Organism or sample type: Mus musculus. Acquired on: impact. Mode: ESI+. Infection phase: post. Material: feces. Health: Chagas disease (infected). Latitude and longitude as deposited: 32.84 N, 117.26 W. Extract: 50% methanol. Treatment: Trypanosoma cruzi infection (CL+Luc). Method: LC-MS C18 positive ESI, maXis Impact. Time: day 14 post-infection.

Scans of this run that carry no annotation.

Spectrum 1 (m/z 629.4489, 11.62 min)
[{117.0965, 999}; {157.1258, 473}; {158.9660, 452}; {226.9521, 845}; {389.2508, 599}; {409.2715, 808}; {424.2769, 519}; {431.7898, 526}; {438.2921, 747}; {438.7874, 590}; {447.2956, 492}; {460.3064, 772}; {467.3121, 633}; {489.3217, 590}; {490.3052, 449}; {496.3253, 492}; {496.8314, 812}; {511.3411, 510}; {518.3384, 778}; {525.3502, 658}; {537.3226, 486}; {541.3420, 498}; {548.3571, 645}; {554.3663, 605}; {570.3655, 452}; {583.3939, 547}; {607.4042, 535}; {621.4205, 495}]

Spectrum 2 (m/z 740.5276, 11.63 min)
[{99.0843, 552}; {117.0954, 641}; {175.1355, 726}; {186.1256, 475}; {375.2365, 580}; {380.2478, 552}; {389.2484, 584}; {402.2580, 562}; {409.2703, 917}; {433.2740, 528}; {438.2885, 766}; {447.2944, 688}; {460.3006, 983}; {460.8066, 519}; {467.3133, 675}; {467.8045, 458}; {489.3225, 999}; {491.3155, 475}; {496.3296, 573}; {496.8358, 504}; {505.3355, 650}; {518.3479, 551}; {621.4181, 777}; {665.4402, 600}; {679.4489, 477}; {720.8253, 542}; {721.1617, 677}; {737.4960, 745}]

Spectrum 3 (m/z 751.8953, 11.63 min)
[{117.0949, 999}; {157.1256, 483}; {175.1355, 843}; {186.1259, 494}; {361.2235, 485}; {389.2497, 597}; {395.2505, 609}; {409.2662, 693}; {419.2644, 711}; {424.2737, 719}; {438.2883, 667}; {447.2908, 776}; {453.2957, 873}; {467.3091, 679}; {477.3024, 586}; {482.3144, 897}; {496.3302, 635}; {505.3339, 643}; {511.3352, 743}; {525.3508, 479}; {554.3678, 516}; {563.3749, 513}; {621.4171, 559}; {679.4564, 624}; {706.1458, 556}; {706.4868, 604}; {709.4699, 564}; {737.4966, 856}]

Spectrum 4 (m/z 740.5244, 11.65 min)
[{99.0850, 534}; {117.0952, 873}; {157.1264, 565}; {175.1350, 763}; {375.2358, 624}; {380.2491, 809}; {389.2552, 757}; {402.2598, 629}; {409.2664, 867}; {431.2783, 707}; {438.2911, 691}; {438.7891, 551}; {447.2911, 849}; {460.3019, 766}; {467.3117, 999}; {489.3205, 780}; {491.3205, 752}; {496.3288, 811}; {505.3355, 693}; {518.3425, 690}; {525.8513, 518}; {547.3591, 701}; {549.3611, 541}; {563.3752, 634}; {621.4160, 576}; {679.4635, 687}; {723.4796, 522}; {737.4957, 674}]

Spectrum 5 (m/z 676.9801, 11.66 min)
[{99.0844, 775}; {115.0798, 717}; {117.0957, 999}; {133.0891, 862}; {175.1358, 878}; {177.1170, 680}; {197.1202, 583}; {381.2346, 665}; {389.2526, 575}; {402.2591, 667}; {409.2682, 846}; {432.2718, 625}; {438.2908, 646}; {439.2848, 588}; {446.2875, 788}; {461.2891, 572}; {497.3162, 844}; {504.3237, 912}; {525.3509, 754}; {540.3529, 562}; {555.3632, 738}; {584.3739, 733}; {591.3958, 786}; {613.4055, 741}; {621.4141, 730}; {623.3987, 601}; {642.4216, 643}; {674.6947, 952}]

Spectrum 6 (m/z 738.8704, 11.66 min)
[{117.0947, 999}; {157.1265, 382}; {175.1353, 397}; {186.1291, 375}; {373.2368, 400}; {389.2514, 434}; {409.2685, 705}; {431.2807, 526}; {431.7757, 351}; {433.2776, 463}; {438.2895, 513}; {447.2921, 563}; {460.3028, 754}; {467.3106, 420}; {489.3202, 494}; {491.3177, 518}; {496.3317, 477}; {505.3360, 469}; {518.3419, 577}; {525.3532, 501}; {547.3623, 448}; {563.3738, 523}; {607.3986, 370}; {621.4193, 641}; {665.4412, 381}; {679.4597, 486}; {723.4773, 508}; {736.7355, 329}]

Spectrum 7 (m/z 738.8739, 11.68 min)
[{99.0844, 493}; {117.0942, 999}; {175.1367, 810}; {233.1770, 427}; {380.2484, 473}; {389.2516, 573}; {402.2603, 733}; {409.2674, 610}; {431.2792, 875}; {433.2762, 518}; {438.2843, 668}; {447.2929, 783}; {460.2997, 913}; {467.3066, 639}; {489.3224, 539}; {489.8217, 452}; {496.3329, 590}; {505.3337, 649}; {518.3408, 462}; {525.3467, 667}; {547.3621, 441}; {563.3742, 579}; {607.4052, 461}; {621.4145, 619}; {665.4423, 605}; {679.4538, 563}; {723.4803, 612}; {736.9888, 493}]

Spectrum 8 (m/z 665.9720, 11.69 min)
[{117.0945, 635}; {175.1357, 471}; {226.9533, 598}; {380.2385, 484}; {388.2478, 547}; {405.2491, 414}; {425.2617, 410}; {438.2829, 701}; {439.2767, 486}; {446.2830, 393}; {447.2917, 536}; {463.2896, 515}; {467.3096, 450}; {482.3146, 393}; {496.3310, 398}; {504.3294, 518}; {511.3302, 561}; {525.3523, 395}; {533.3508, 444}; {548.3593, 431}; {562.3642, 482}; {563.3738, 505}; {583.4008, 437}; {591.3873, 576}; {620.4044, 513}; {663.4409, 885}; {663.6883, 999}; {663.9426, 824}]

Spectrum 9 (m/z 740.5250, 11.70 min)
[{117.0951, 804}; {157.1256, 749}; {175.1353, 680}; {375.2343, 617}; {380.2469, 725}; {389.2531, 611}; {402.2580, 676}; {409.2671, 849}; {431.2819, 853}; {433.2789, 633}; {438.2900, 858}; {447.2902, 838}; {460.3009, 930}; {467.3057, 999}; {489.3206, 860}; {489.8219, 533}; {491.3185, 494}; {496.3304, 841}; {505.3332, 583}; {518.3430, 911}; {518.8417, 491}; {547.3608, 562}; {563.3747, 653}; {621.4178, 640}; {665.4407, 583}; {679.4600, 705}; {723.4824, 579}; {737.4971, 945}]

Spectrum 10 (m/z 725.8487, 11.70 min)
[{117.0949, 349}; {157.1256, 247}; {175.1354, 336}; {186.1271, 214}; {313.1981, 228}; {351.2233, 331}; {380.2455, 383}; {389.2509, 429}; {409.2670, 635}; {409.7709, 240}; {438.2884, 605}; {438.7886, 377}; {447.2927, 562}; {467.3099, 631}; {467.8101, 392}; {496.3322, 562}; {496.8321, 318}; {505.3332, 440}; {525.3527, 364}; {525.8495, 226}; {554.3696, 364}; {563.3754, 362}; {621.4167, 508}; {679.4569, 569}; {706.1476, 720}; {706.4837, 999}; {706.8161, 619}; {707.1481, 248}]

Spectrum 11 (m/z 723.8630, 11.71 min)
[{117.0951, 591}; {157.1262, 310}; {175.1357, 470}; {186.1270, 345}; {233.1772, 362}; {313.2014, 284}; {380.2456, 335}; {389.2492, 526}; {409.2640, 675}; {438.2888, 695}; {438.7865, 343}; {447.2908, 734}; {467.3082, 671}; {467.8127, 451}; {496.3305, 771}; {496.8312, 285}; {505.3344, 652}; {525.3512, 519}; {554.3732, 363}; {563.3743, 657}; {621.4175, 629}; {679.4544, 640}; {706.1511, 483}; {706.4857, 478}; {720.8232, 903}; {721.1572, 999}; {721.4904, 697}; {721.8282, 391}]

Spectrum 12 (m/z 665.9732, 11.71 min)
[{117.0957, 999}; {133.0914, 556}; {175.1363, 561}; {226.9540, 877}; {233.1759, 457}; {359.2223, 533}; {377.2137, 437}; {380.2477, 502}; {388.2462, 651}; {410.2540, 549}; {432.2704, 451}; {438.2855, 723}; {446.2874, 855}; {447.2936, 553}; {467.3071, 505}; {496.3287, 787}; {511.3292, 513}; {526.3389, 444}; {533.3470, 743}; {554.3737, 757}; {554.8721, 527}; {562.3691, 485}; {583.8882, 443}; {591.3864, 458}; {606.8948, 497}; {663.4376, 773}; {663.6898, 941}; {663.9394, 473}]

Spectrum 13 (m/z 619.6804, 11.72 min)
[{117.0959, 395}; {175.1364, 462}; {377.2092, 495}; {380.2492, 534}; {389.2476, 376}; {403.2443, 353}; {409.2698, 665}; {429.2854, 342}; {432.2683, 401}; {438.2820, 556}; {447.2900, 587}; {467.3086, 554}; {489.3260, 567}; {490.3113, 554}; {496.3278, 999}; {496.8359, 498}; {525.3480, 690}; {526.3552, 442}; {547.8677, 339}; {548.3542, 528}; {551.3286, 342}; {554.3738, 351}; {555.3635, 326}; {573.3503, 328}; {612.4134, 448}; {617.4028, 715}]

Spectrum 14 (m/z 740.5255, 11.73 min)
[{99.0850, 557}; {117.0950, 974}; {175.1369, 626}; {186.1279, 655}; {373.2376, 595}; {375.2347, 549}; {380.2483, 578}; {389.2512, 617}; {402.2594, 651}; {409.2679, 974}; {431.2797, 764}; {433.2779, 696}; {438.2873, 999}; {447.2927, 954}; {460.3016, 949}; {467.3068, 769}; {489.3197, 943}; {491.3183, 638}; {496.3284, 821}; {505.3335, 577}; {518.3427, 785}; {525.3470, 607}; {547.3634, 680}; {563.3748, 563}; {607.4032, 541}; {621.4155, 678}; {723.4813, 661}; {737.5004, 854}]

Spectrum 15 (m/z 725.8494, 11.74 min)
[{117.0953, 548}; {157.1255, 306}; {175.1366, 406}; {186.1281, 310}; {233.1766, 297}; {351.2252, 389}; {380.2461, 585}; {389.2512, 701}; {409.2682, 806}; {409.7701, 309}; {438.2888, 921}; {438.7891, 591}; {447.2904, 829}; {467.3093, 999}; {467.8114, 363}; {496.3298, 795}; {496.8300, 456}; {505.3341, 672}; {525.3508, 650}; {525.8522, 355}; {554.3698, 429}; {554.8745, 331}; {563.3765, 570}; {583.3928, 346}; {621.4178, 647}; {679.4594, 775}; {706.1479, 340}; {706.4886, 341}]

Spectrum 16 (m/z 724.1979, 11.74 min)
[{117.0956, 723}; {157.1265, 358}; {175.1360, 642}; {186.1276, 448}; {215.1488, 363}; {233.1764, 415}; {313.1999, 395}; {380.2454, 711}; {389.2498, 816}; {409.2680, 794}; {409.7667, 362}; {438.2869, 999}; {447.2930, 982}; {467.3098, 864}; {467.8102, 384}; {496.3316, 753}; {496.8291, 484}; {505.3340, 773}; {525.3499, 661}; {525.8477, 393}; {554.3705, 399}; {554.8710, 463}; {563.3743, 706}; {583.3930, 321}; {621.4166, 787}; {679.4575, 794}; {721.1567, 490}; {721.4920, 323}]

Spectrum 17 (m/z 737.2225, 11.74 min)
[{117.0952, 624}; {157.1253, 458}; {175.1365, 675}; {186.1270, 435}; {375.2333, 460}; {389.2520, 506}; {402.2599, 484}; {409.2656, 536}; {431.2799, 999}; {433.2769, 510}; {438.2895, 815}; {438.7898, 417}; {447.2929, 757}; {460.3012, 767}; {467.3091, 612}; {489.3213, 752}; {491.3172, 535}; {496.3290, 643}; {505.3318, 462}; {518.3420, 654}; {525.3515, 437}; {547.3599, 513}; {549.3586, 414}; {563.3771, 489}; {621.4152, 512}; {665.4409, 427}; {679.4572, 605}; {723.4851, 615}]

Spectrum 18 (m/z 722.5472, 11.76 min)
[{117.0952, 543}; {157.1077, 278}; {157.1255, 285}; {175.1369, 464}; {186.1272, 310}; {233.1781, 367}; {351.2265, 332}; {380.2464, 562}; {389.2512, 617}; {409.2668, 792}; {409.7700, 367}; {438.2881, 917}; {438.7898, 359}; {447.2927, 824}; {467.3082, 999}; {467.8113, 460}; {496.3307, 834}; {496.8292, 364}; {505.3333, 670}; {525.3515, 637}; {525.8510, 312}; {554.3707, 406}; {554.8720, 262}; {563.3745, 644}; {583.3908, 315}; {621.4163, 724}; {679.4576, 766}; {680.4589, 303}]

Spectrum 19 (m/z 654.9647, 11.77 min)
[{133.0901, 571}; {175.1361, 522}; {177.1182, 517}; {366.2384, 654}; {388.2428, 548}; {417.2664, 539}; {424.2695, 928}; {432.2700, 502}; {438.2886, 559}; {439.2784, 619}; {467.3046, 491}; {490.3067, 497}; {505.3346, 762}; {511.3329, 751}; {519.3365, 605}; {526.3367, 785}; {533.3483, 485}; {548.3510, 554}; {555.3644, 788}; {569.3743, 711}; {569.8761, 488}; {577.3726, 494}; {584.3865, 599}; {637.4098, 539}; {652.1837, 494}; {652.4334, 845}; {652.6807, 999}; {652.9344, 745}]

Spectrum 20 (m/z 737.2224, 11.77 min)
[{99.0855, 529}; {117.0956, 976}; {175.1366, 788}; {373.2388, 527}; {375.2345, 550}; {380.2479, 661}; {389.2508, 690}; {402.2579, 894}; {409.2679, 929}; {431.2800, 999}; {433.2780, 726}; {438.2882, 818}; {447.2906, 818}; {460.3004, 872}; {467.3094, 997}; {489.3217, 872}; {491.3185, 551}; {496.3300, 605}; {505.3323, 767}; {518.3438, 612}; {525.3493, 718}; {547.3643, 652}; {563.3731, 597}; {607.4027, 541}; {621.4151, 630}; {665.4445, 660}; {679.4605, 815}; {723.4838, 845}]

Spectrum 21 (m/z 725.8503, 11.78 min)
[{117.0950, 573}; {157.1080, 295}; {175.1365, 378}; {186.1275, 295}; {313.1991, 278}; {351.2285, 374}; {371.2407, 317}; {380.2472, 586}; {389.2509, 631}; {409.2674, 856}; {409.7697, 444}; {438.2887, 976}; {438.7910, 414}; {447.2935, 978}; {467.3097, 999}; {467.8086, 531}; {496.3309, 717}; {496.8284, 410}; {505.3336, 702}; {525.3519, 738}; {525.8518, 378}; {554.3701, 555}; {554.8729, 271}; {563.3738, 626}; {583.3934, 350}; {621.4169, 740}; {679.4589, 811}; {680.4610, 347}]

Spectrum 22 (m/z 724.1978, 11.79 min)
[{99.0850, 356}; {115.0801, 266}; {117.0955, 663}; {175.1371, 489}; {186.1277, 376}; {233.1774, 274}; {351.2271, 300}; {371.2413, 267}; {380.2468, 602}; {389.2511, 696}; {409.2688, 841}; {409.7703, 368}; {438.2880, 935}; {438.7887, 476}; {447.2924, 999}; {448.2942, 288}; {467.3091, 822}; {467.8105, 441}; {496.3300, 710}; {496.8315, 430}; {505.3332, 795}; {525.3510, 618}; {554.3715, 453}; {554.8710, 273}; {563.3755, 666}; {583.3924, 301}; {621.4176, 758}; {679.4576, 876}]

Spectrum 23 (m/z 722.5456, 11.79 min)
[{117.0949, 519}; {157.1264, 282}; {175.1363, 412}; {186.1279, 338}; {233.1775, 261}; {351.2260, 372}; {380.2480, 635}; {389.2522, 626}; {409.2676, 879}; {409.7697, 351}; {438.2887, 999}; {438.7889, 502}; {447.2936, 942}; {467.3095, 937}; {467.8110, 509}; {496.3280, 824}; {496.8306, 371}; {505.3334, 699}; {525.3510, 626}; {525.8531, 382}; {554.3734, 540}; {554.8757, 281}; {563.3737, 618}; {583.3961, 361}; {621.4180, 677}; {622.4168, 273}; {679.4553, 883}; {680.4622, 277}]

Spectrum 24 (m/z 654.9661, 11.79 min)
[{87.0480, 527}; {117.0966, 714}; {133.0904, 782}; {395.7512, 538}; {409.2665, 562}; {424.2729, 604}; {438.2863, 587}; {439.2810, 744}; {446.2870, 774}; {453.2947, 788}; {467.3123, 999}; {482.3122, 590}; {483.3096, 623}; {490.3154, 884}; {505.3301, 618}; {519.3339, 884}; {525.3502, 540}; {533.3384, 628}; {540.3556, 768}; {554.8829, 623}; {593.3837, 533}; {598.3920, 593}; {606.3916, 659}; {637.4136, 650}; {651.4348, 601}; {652.1925, 634}; {652.4469, 667}; {652.6939, 549}]

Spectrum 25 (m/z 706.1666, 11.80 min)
[{87.0501, 310}; {99.0848, 193}; {117.0951, 449}; {175.1365, 233}; {186.1267, 181}; {226.9539, 283}; {233.1791, 251}; {380.2492, 284}; {389.2528, 361}; {409.2705, 339}; {438.2894, 344}; {447.2942, 318}; {467.3101, 320}; {496.3258, 577}; {505.3289, 349}; {525.3492, 282}; {554.3716, 341}; {563.3806, 280}; {621.4193, 401}; {679.4614, 482}; {680.4633, 232}; {702.7305, 266}; {702.9771, 346}; {703.4661, 488}; {703.7213, 999}; {703.9710, 719}; {704.2217, 433}; {704.4608, 298}]

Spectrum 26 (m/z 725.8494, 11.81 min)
[{117.0958, 515}; {175.1365, 352}; {186.1269, 359}; {313.2000, 288}; {351.2255, 317}; {371.2423, 268}; {380.2467, 633}; {389.2523, 597}; {409.2690, 774}; {409.7699, 306}; {438.2881, 999}; {438.7906, 403}; {447.2920, 839}; {467.3099, 877}; {467.8102, 509}; {496.3307, 785}; {496.8333, 374}; {505.3332, 675}; {506.3370, 247}; {525.3511, 593}; {525.8522, 366}; {554.3702, 404}; {563.3755, 519}; {583.3927, 284}; {621.4164, 587}; {622.4225, 270}; {679.4604, 743}; {680.4614, 315}]

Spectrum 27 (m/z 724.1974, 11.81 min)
[{99.0851, 252}; {117.0944, 543}; {157.1074, 304}; {157.1252, 247}; {175.1364, 483}; {186.1269, 314}; {233.1784, 247}; {351.2267, 324}; {380.2468, 463}; {389.2508, 604}; {409.2684, 698}; {409.7699, 361}; {438.2874, 796}; {438.7906, 375}; {447.2922, 822}; {467.3100, 999}; {467.8110, 370}; {496.3297, 683}; {496.8315, 322}; {505.3336, 690}; {525.3510, 576}; {525.8521, 353}; {554.3732, 406}; {554.8759, 290}; {563.3761, 580}; {621.4152, 661}; {679.4582, 725}; {680.4627, 333}]

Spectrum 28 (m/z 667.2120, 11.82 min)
[{87.0495, 371}; {117.0963, 594}; {175.1360, 416}; {226.9516, 340}; {380.2485, 378}; {409.2654, 771}; {409.7635, 403}; {431.2768, 441}; {438.2899, 852}; {438.7906, 431}; {447.2909, 634}; {460.3019, 577}; {467.3100, 999}; {467.8132, 533}; {489.3206, 465}; {496.3284, 578}; {496.8328, 537}; {498.3135, 366}; {525.3517, 818}; {525.8584, 437}; {527.3282, 357}; {533.3445, 359}; {554.3693, 502}; {554.8704, 338}; {563.3746, 581}; {612.4144, 539}; {621.4152, 425}]

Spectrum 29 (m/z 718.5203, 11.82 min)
[{99.0851, 289}; {115.0802, 294}; {117.0954, 999}; {157.1253, 423}; {175.1364, 689}; {186.1268, 433}; {233.1780, 401}; {313.1985, 283}; {351.2265, 277}; {380.2469, 640}; {389.2513, 603}; {409.2690, 720}; {438.2892, 712}; {438.7896, 342}; {447.2922, 996}; {448.2947, 280}; {467.3096, 853}; {467.8116, 295}; {496.3303, 705}; {505.3336, 877}; {525.3517, 487}; {554.3706, 345}; {563.3763, 803}; {583.3919, 337}; {621.4203, 760}; {679.4579, 735}; {714.9743, 441}; {715.2278, 342}]

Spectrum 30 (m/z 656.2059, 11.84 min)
[{99.0847, 411}; {117.0961, 595}; {133.0891, 477}; {389.2455, 647}; {395.2510, 471}; {409.2672, 471}; {410.2590, 406}; {438.2871, 999}; {446.2801, 464}; {447.2916, 564}; {453.2933, 595}; {475.3057, 448}; {482.3115, 809}; {490.3192, 460}; {496.3248, 502}; {504.3238, 408}; {505.3245, 624}; {511.3369, 734}; {525.3517, 637}; {534.3431, 450}; {540.3559, 529}; {540.8581, 437}; {554.3745, 489}; {562.3715, 415}; {563.3680, 438}; {569.8747, 452}; {583.3964, 404}; {621.4070, 417}]

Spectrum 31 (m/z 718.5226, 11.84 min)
[{99.0848, 320}; {108.0911, 303}; {115.0800, 345}; {117.0951, 886}; {157.1077, 332}; {157.1265, 478}; {175.1369, 900}; {186.1272, 292}; {233.1767, 486}; {313.1991, 297}; {380.2473, 524}; {389.2507, 645}; {409.2677, 807}; {438.2890, 893}; {438.7913, 293}; {447.2935, 967}; {467.3092, 999}; {496.3304, 801}; {496.8316, 373}; {505.3358, 929}; {525.3510, 638}; {525.8495, 288}; {554.3704, 510}; {563.3759, 793}; {621.4167, 659}; {679.4590, 729}; {714.9772, 457}; {715.2298, 365}]

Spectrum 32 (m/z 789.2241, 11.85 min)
[{117.0956, 999}; {175.1356, 466}; {233.1755, 489}; {388.2444, 500}; {409.2667, 578}; {417.2637, 457}; {438.2883, 940}; {446.2878, 517}; {447.2943, 707}; {463.2863, 440}; {467.3096, 427}; {475.3079, 845}; {496.3309, 649}; {504.3281, 590}; {504.8300, 453}; {505.3309, 472}; {525.3495, 440}; {533.3469, 463}; {562.3731, 785}; {562.8752, 517}; {591.3911, 463}; {725.4973, 698}; {725.8333, 554}; {737.4940, 459}; {740.1719, 656}; {740.5074, 793}; {740.8371, 675}; {753.4951, 427}]

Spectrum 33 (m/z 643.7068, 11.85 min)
[{117.0945, 566}; {133.0905, 392}; {402.2613, 502}; {405.2506, 466}; {417.2693, 528}; {424.2703, 543}; {439.2794, 466}; {446.2888, 587}; {453.2921, 505}; {460.3002, 579}; {475.3087, 438}; {496.3349, 610}; {497.3218, 546}; {505.3344, 407}; {511.3358, 412}; {511.8389, 464}; {526.3414, 577}; {533.3464, 402}; {540.3594, 628}; {555.3696, 382}; {562.3707, 471}; {562.8771, 451}; {569.3784, 563}; {613.9157, 412}; {640.4147, 999}; {640.9105, 909}; {641.4261, 907}; {641.9252, 602}]

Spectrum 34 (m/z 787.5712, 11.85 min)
[{87.0495, 548}; {115.0782, 468}; {117.0956, 999}; {157.1252, 644}; {175.1363, 830}; {186.1275, 552}; {233.1776, 619}; {313.1993, 412}; {380.2450, 436}; {388.2491, 607}; {389.2545, 544}; {405.2459, 425}; {417.2652, 824}; {438.2885, 737}; {446.2809, 429}; {447.2917, 546}; {463.2875, 607}; {475.3041, 640}; {496.3312, 535}; {504.3276, 695}; {504.8281, 607}; {505.3343, 483}; {525.3510, 423}; {533.3512, 691}; {563.3710, 693}; {740.1685, 438}; {740.5101, 819}; {740.8500, 570}]

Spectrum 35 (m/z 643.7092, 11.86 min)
[{117.0950, 580}; {175.1383, 575}; {347.2069, 531}; {381.2395, 690}; {410.2556, 710}; {417.2676, 999}; {419.2588, 505}; {424.2677, 757}; {475.3046, 800}; {482.3179, 600}; {489.3201, 583}; {497.3247, 557}; {504.3199, 612}; {504.8281, 609}; {511.3320, 664}; {518.3435, 595}; {525.3542, 858}; {533.3542, 609}; {547.3619, 540}; {548.3590, 534}; {576.3876, 586}; {584.3903, 549}; {613.4120, 641}; {637.4161, 609}; {640.4116, 910}; {640.9091, 560}; {641.4172, 653}; {641.9270, 693}]

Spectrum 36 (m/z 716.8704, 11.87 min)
[{117.0947, 599}; {157.1250, 251}; {175.1369, 487}; {186.1273, 302}; {233.1785, 391}; {351.2271, 255}; {380.2496, 313}; {389.2526, 511}; {409.2662, 534}; {409.7709, 244}; {438.2895, 625}; {438.7904, 268}; {447.2933, 726}; {467.3116, 629}; {467.8096, 259}; {496.3316, 562}; {505.3340, 425}; {525.3545, 443}; {554.3703, 295}; {563.3741, 435}; {621.4174, 396}; {679.4552, 421}; {713.7370, 347}; {713.9830, 384}; {714.4744, 753}; {714.7266, 977}; {714.9778, 999}; {715.2286, 693}]

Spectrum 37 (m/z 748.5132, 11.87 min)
[{108.0932, 13}; {117.0956, 13}; {158.9653, 14}; {226.9539, 18}; {389.2554, 13}; {409.2703, 15}; {409.7690, 13}; {692.2894, 13}; {703.9752, 15}; {704.2156, 16}; {714.9846, 13}; {725.2681, 13}; {725.3915, 15}; {725.4985, 937}; {725.7180, 33}; {725.8318, 999}; {726.1677, 680}; {726.5027, 424}; {726.8298, 123}; {727.1691, 57}; {727.5080, 13}; {728.9894, 19}; {744.8359, 104}; {745.1716, 118}; {745.5081, 46}; {745.8556, 24}; {746.1654, 34}; {746.7550, 19}]

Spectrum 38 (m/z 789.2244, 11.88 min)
[{117.0958, 797}; {175.1371, 727}; {186.1258, 490}; {233.1790, 515}; {389.2536, 556}; {405.2478, 552}; {409.2704, 999}; {417.2675, 857}; {424.2744, 566}; {438.2940, 513}; {446.2903, 730}; {447.2903, 600}; {467.3115, 822}; {475.3101, 806}; {496.3327, 800}; {504.3269, 888}; {504.8304, 527}; {554.3734, 548}; {562.3718, 836}; {563.3725, 571}; {579.3793, 530}; {621.4277, 688}; {679.4622, 711}; {725.4970, 828}; {725.8254, 645}; {737.5010, 690}; {740.1677, 589}; {740.5113, 703}]

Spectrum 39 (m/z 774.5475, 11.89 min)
[{117.0967, 346}; {157.1262, 220}; {175.1364, 231}; {361.2219, 178}; {395.2533, 198}; {409.2648, 184}; {419.2607, 206}; {424.2789, 221}; {438.2910, 302}; {447.2940, 210}; {453.2899, 323}; {467.3108, 336}; {467.8164, 180}; {482.3137, 273}; {496.3324, 291}; {511.3387, 224}; {540.3556, 297}; {554.3778, 187}; {569.3726, 204}; {598.4005, 176}; {621.4144, 209}; {709.4719, 181}; {725.4963, 769}; {725.8303, 999}; {726.1723, 525}; {726.5019, 226}; {737.5010, 271}; {738.5094, 170}]

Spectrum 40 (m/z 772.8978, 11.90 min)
[{99.0855, 406}; {117.0949, 509}; {157.1268, 376}; {175.1375, 495}; {233.1767, 350}; {361.2249, 259}; {389.2535, 269}; {395.2489, 412}; {419.2660, 426}; {424.2748, 389}; {438.2848, 344}; {453.2909, 469}; {453.7948, 278}; {482.3171, 465}; {482.8177, 267}; {496.3327, 350}; {511.3378, 533}; {525.3524, 284}; {569.3770, 279}; {621.4159, 299}; {679.4557, 336}; {709.4706, 340}; {725.4977, 999}; {725.8310, 913}; {726.1671, 429}; {726.4966, 435}; {737.5013, 424}; {767.5179, 273}]

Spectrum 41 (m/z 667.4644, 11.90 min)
[{117.0967, 217}; {158.9667, 213}; {226.9552, 427}; {380.2485, 270}; {389.2533, 266}; {393.2084, 257}; {409.2699, 369}; {409.7730, 229}; {438.2898, 444}; {438.7945, 250}; {447.2885, 238}; {467.3119, 364}; {467.8109, 207}; {496.3302, 403}; {496.8323, 254}; {525.3508, 550}; {525.8571, 233}; {554.3721, 239}; {583.3907, 199}; {605.4063, 213}; {612.4162, 309}; {612.9147, 200}; {621.4252, 262}; {625.3776, 208}; {641.4378, 247}; {665.9545, 999}]

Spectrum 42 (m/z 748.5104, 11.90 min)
[{115.0801, 12}; {117.0953, 13}; {438.2884, 12}; {703.7089, 21}; {714.9818, 16}; {725.2061, 13}; {725.3552, 20}; {725.4979, 892}; {725.6374, 17}; {725.8317, 999}; {725.9601, 13}; {726.1670, 690}; {726.3040, 11}; {726.4327, 34}; {726.5018, 376}; {726.8328, 143}; {727.1617, 52}; {727.4950, 12}; {744.4662, 16}; {744.5190, 27}; {744.8401, 140}; {745.1761, 160}; {745.3686, 15}; {745.5085, 94}; {745.8398, 60}; {746.0101, 14}; {746.1653, 31}; {746.5001, 18}]

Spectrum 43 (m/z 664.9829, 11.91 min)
[{117.0952, 648}; {175.1356, 425}; {226.9548, 414}; {380.2445, 341}; {389.2500, 435}; {393.2116, 353}; {409.2689, 748}; {438.2878, 567}; {438.7911, 329}; {447.2919, 736}; {467.3109, 999}; {496.3306, 876}; {496.8326, 348}; {498.3076, 413}; {505.3289, 356}; {525.3482, 642}; {525.8511, 420}; {547.3629, 323}; {554.3698, 762}; {563.3745, 497}; {583.3950, 540}; {583.8992, 398}; {621.4105, 373}; {644.9268, 391}; {645.1831, 699}; {645.4324, 463}; {645.6888, 389}; {661.4514, 366}]

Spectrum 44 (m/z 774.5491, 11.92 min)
[{99.0857, 458}; {117.0953, 558}; {157.1266, 278}; {395.2503, 377}; {409.2666, 410}; {409.7690, 312}; {419.2616, 322}; {424.2732, 388}; {438.2888, 405}; {447.2930, 324}; {453.2959, 566}; {453.7964, 288}; {467.3143, 401}; {482.3175, 529}; {482.8156, 308}; {496.3329, 284}; {511.3363, 274}; {511.8373, 316}; {540.3605, 348}; {563.3771, 308}; {569.8810, 294}; {651.4308, 295}; {709.4677, 358}; {725.4976, 942}; {725.8303, 999}; {726.1714, 518}; {737.5046, 351}; {767.5106, 397}]

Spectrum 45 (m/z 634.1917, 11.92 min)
[{90.9834, 320}; {117.0967, 579}; {158.9674, 331}; {175.1383, 475}; {226.9535, 999}; {359.2335, 285}; {375.2319, 255}; {388.2476, 371}; {389.2487, 304}; {402.2608, 250}; {431.2842, 280}; {439.2810, 313}; {446.2883, 290}; {447.2924, 412}; {453.2966, 250}; {460.3025, 331}; {467.3077, 246}; {482.3206, 322}; {489.3214, 415}; {496.3275, 283}; {496.8307, 290}; {497.3256, 366}; {518.3430, 301}; {525.3428, 343}; {540.3532, 440}; {540.8583, 299}; {631.4042, 406}; {632.4134, 329}]

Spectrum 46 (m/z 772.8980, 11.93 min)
[{117.0950, 539}; {157.1270, 551}; {233.1787, 486}; {380.2473, 386}; {395.2543, 377}; {402.2601, 349}; {409.2683, 483}; {424.2747, 356}; {424.7761, 360}; {438.2903, 465}; {447.2931, 602}; {453.2980, 386}; {467.3162, 390}; {477.3037, 378}; {482.8168, 424}; {496.3304, 415}; {505.3345, 356}; {511.3345, 492}; {525.3494, 402}; {540.3586, 483}; {569.3790, 428}; {679.4614, 523}; {709.4631, 467}; {725.4943, 804}; {725.8323, 999}; {726.1659, 647}; {737.5046, 484}; {767.5119, 400}]

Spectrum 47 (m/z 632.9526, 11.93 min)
[{87.0518, 189}; {90.9806, 227}; {117.0958, 291}; {151.0889, 231}; {158.9692, 455}; {226.9550, 999}; {371.2465, 207}; {388.2440, 210}; {409.2733, 207}; {410.2606, 205}; {432.2704, 197}; {453.3000, 194}; {460.3055, 253}; {461.2886, 202}; {463.2891, 188}; {467.3102, 304}; {496.3323, 417}; {497.3218, 191}; {518.3364, 196}; {533.3419, 248}; {547.3672, 210}; {548.3519, 248}; {555.3795, 185}; {576.3837, 255}; {577.3762, 258}; {598.3990, 186}; {630.4259, 243}; {631.4063, 368}]

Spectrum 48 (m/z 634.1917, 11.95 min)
[{117.0973, 341}; {158.9703, 579}; {175.1358, 399}; {226.9575, 999}; {377.2152, 422}; {389.2516, 438}; {409.2682, 478}; {417.2724, 374}; {419.2707, 347}; {424.2752, 458}; {431.2831, 518}; {446.2920, 488}; {447.2917, 417}; {467.3151, 382}; {468.3109, 448}; {496.3302, 377}; {497.3235, 632}; {511.8322, 364}; {518.8428, 364}; {525.3534, 511}; {533.3359, 341}; {554.3735, 352}; {562.3704, 389}; {569.3861, 389}; {584.3839, 372}; {598.4016, 465}; {612.4236, 382}; {631.4109, 503}]

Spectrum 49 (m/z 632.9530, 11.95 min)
[{90.9829, 495}; {158.9684, 691}; {226.9562, 999}; {380.2434, 451}; {403.2549, 413}; {405.2489, 388}; {409.2698, 793}; {419.2619, 418}; {438.2870, 382}; {447.2986, 407}; {460.3085, 446}; {461.2908, 344}; {467.3071, 677}; {468.3096, 339}; {475.3003, 465}; {489.3192, 573}; {496.3315, 460}; {496.8322, 374}; {511.3344, 382}; {525.3533, 704}; {540.3605, 518}; {540.8566, 424}; {547.3708, 325}; {554.3691, 369}; {555.3689, 347}; {577.3728, 339}; {621.4153, 333}; {631.4073, 735}]

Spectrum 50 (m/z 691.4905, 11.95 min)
[{99.0863, 476}; {117.0953, 928}; {133.0918, 507}; {175.1366, 641}; {186.1247, 450}; {226.9549, 534}; {351.2280, 470}; {380.2568, 515}; {381.2410, 513}; {438.2862, 444}; {439.2863, 507}; {445.9519, 431}; {446.2884, 534}; {447.2967, 484}; {461.2885, 531}; {467.3086, 670}; {497.3271, 568}; {519.3394, 452}; {533.3478, 484}; {570.3692, 549}; {584.8923, 458}; {591.3896, 473}; {656.1823, 476}; {656.4414, 439}; {679.4498, 436}; {688.9649, 468}; {689.2108, 999}; {689.4593, 876}]

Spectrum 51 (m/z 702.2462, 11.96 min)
[{117.0961, 528}; {157.1270, 427}; {158.9692, 331}; {175.1391, 369}; {226.9532, 999}; {417.2643, 441}; {439.2826, 315}; {446.2892, 337}; {447.2890, 371}; {475.3116, 283}; {482.3140, 283}; {490.3214, 285}; {496.3351, 351}; {497.3322, 323}; {519.3341, 295}; {525.3504, 293}; {555.8635, 313}; {563.3651, 508}; {577.3764, 285}; {612.4078, 269}; {614.4039, 303}; {621.4113, 323}; {649.4326, 293}; {681.7052, 443}; {681.9583, 515}; {698.9562, 381}; {699.4590, 275}; {699.9620, 510}]
